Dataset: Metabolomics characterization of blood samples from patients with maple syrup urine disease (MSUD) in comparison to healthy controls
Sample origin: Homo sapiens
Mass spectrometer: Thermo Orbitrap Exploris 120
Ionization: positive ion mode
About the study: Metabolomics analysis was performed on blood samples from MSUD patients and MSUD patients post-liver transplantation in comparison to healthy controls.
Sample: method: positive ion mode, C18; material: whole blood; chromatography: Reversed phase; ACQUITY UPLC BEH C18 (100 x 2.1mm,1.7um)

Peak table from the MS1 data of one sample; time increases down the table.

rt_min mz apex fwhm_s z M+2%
7.00 828.4660 1.3e6 11 - -
7.00 362.2410 1.3e6 12 - -
7.00 759.2206 1.2e6 19 - -
7.00 544.3365 1.1e6 6 - -
7.00 376.2391 1.1e6 13 - -
7.00 398.3257 8.3e5 5 - -
7.01 770.5083 8.8e6 10 1 -
7.01 593.3857 5.5e6 45 1 -
7.01 516.2941 2.2e6 10 1 -
7.01 463.3747 1.9e6 4 - -
7.01 855.4851 1.6e6 15 1 -
7.01 481.2603 1.2e6 10 - -
7.01 225.1958 1.1e6 10 - -
7.01 312.3163 9.8e5 5 - -
7.01 267.1851 8.1e5 14 - -
7.02 839.5109 1.4e6 18 - -
7.02 280.1619 1.1e6 9 - -
7.02 754.5344 1.2e7 10 - -
7.02 784.5842 4.6e6 14 - -
7.02 706.5367 2.7e6 14 - -
7.02 282.3688 1.3e6 10 - -
7.02 302.2447 1.2e6 18 - -
7.02 435.3435 1.0e6 15 - -
7.02 368.2479 1.0e6 7 - -
7.03 495.2758 1.5e6 30 - -
7.03 129.1467 1.0e6 15 - -
7.03 166.0859 9.2e5 5 - -
7.03 256.2710 8.2e5 6 - -
7.03 464.3414 7.8e5 4 - -
7.04 161.0959 1.0e6 28 - -
7.04 430.2422 9.4e5 4 - -
7.05 342.2250 1.3e6 27 - -
7.05 102.1203 8.9e5 8 - -
7.05 728.5184 1.8e6 14 - -
7.06 215.1251 1.8e6 28 - -
7.06 394.3002 1.7e6 9 - -
7.06 457.2755 8.3e5 20 - -
7.06 562.5374 8.3e5 13 - -
7.07 806.5657 2.9e6 15 1 -
7.07 767.5409 9.6e5 5 - -
7.08 297.2026 6.7e6 56 - -
7.08 822.5391 2.0e6 14 1 -
7.08 707.5392 1.2e6 8 - -
7.08 829.4704 9.2e5 6 - -
7.09 785.5873 2.6e6 11 - -
7.09 317.1143 2.0e6 33 - -
7.09 881.5005 8.9e5 4 - -
7.09 172.1330 8.8e5 7 - -
7.09 477.3905 1.5e7 4 1 -
7.09 564.5530 1.7e6 19 - -
7.09 729.5223 9.2e5 7 - -
7.10 493.3641 5.0e6 4 1 -
7.10 455.4083 4.0e6 4 1 -
7.10 393.2086 1.8e6 50 - -
7.10 225.1456 1.5e6 12 - -
7.10 84.0774 1.1e6 7 - -
7.11 359.2031 2.6e6 33 - -
7.11 383.2757 1.2e6 31 - -
7.11 854.4820 8.3e5 3 - -
7.12 102.1243 2.5e6 6 - -
7.12 379.1908 1.7e6 22 - -
7.12 371.3147 1.1e6 18 - -
7.13 487.3590 3.1e6 53 - -
7.13 103.1250 1.9e6 29 - -
7.13 227.1749 8.5e5 3 - -
7.13 151.0725 1.6e6 21 - -
7.14 154.8803 8.5e5 2 - -
7.15 242.1170 9.9e5 14 - -
7.16 282.2644 1.5e6 9 - -
7.16 298.2062 1.2e6 26 - -
7.16 399.2704 8.8e5 15 - -
7.16 107.9670 8.2e6 15 - -
7.16 102.1464 2.9e6 6 - -
7.16 282.3629 1.2e6 9 - -
7.16 269.2526 8.0e5 2 - -
7.17 80.9483 1.1e7 7 - -
7.17 355.2443 2.2e6 52 - -
7.18 259.1512 2.1e6 31 - -
7.18 561.5343 1.6e6 19 - -
7.18 222.8675 1.3e6 24 - -
7.18 248.2450 1.1e6 22 - -
7.18 722.5087 9.1e5 2 - -
7.18 449.5282 8.6e5 9 - -
7.19 191.1210 1.9e6 31 - -
7.19 744.4928 1.6e6 5 - -
7.19 94.0655 1.1e6 21 - -
7.19 865.5267 8.5e5 5 - -
7.19 729.5214 8.3e5 3 - -
7.20 356.2634 1.5e7 23 1 -
7.20 128.1433 8.0e6 59 - -
7.20 319.1510 7.9e6 38 1 -
7.20 281.1953 4.4e6 26 - -
7.20 261.1303 2.0e6 50 - -
7.20 610.1826 2.0e6 28 - -
7.20 581.3983 1.4e6 15 - -
7.20 409.1824 1.3e6 24 - -
7.20 365.1566 1.1e6 30 - -
7.20 150.0265 1.1e6 26 - -
7.20 622.5755 9.5e5 4 - -
7.20 88.0972 9.0e5 36 - -
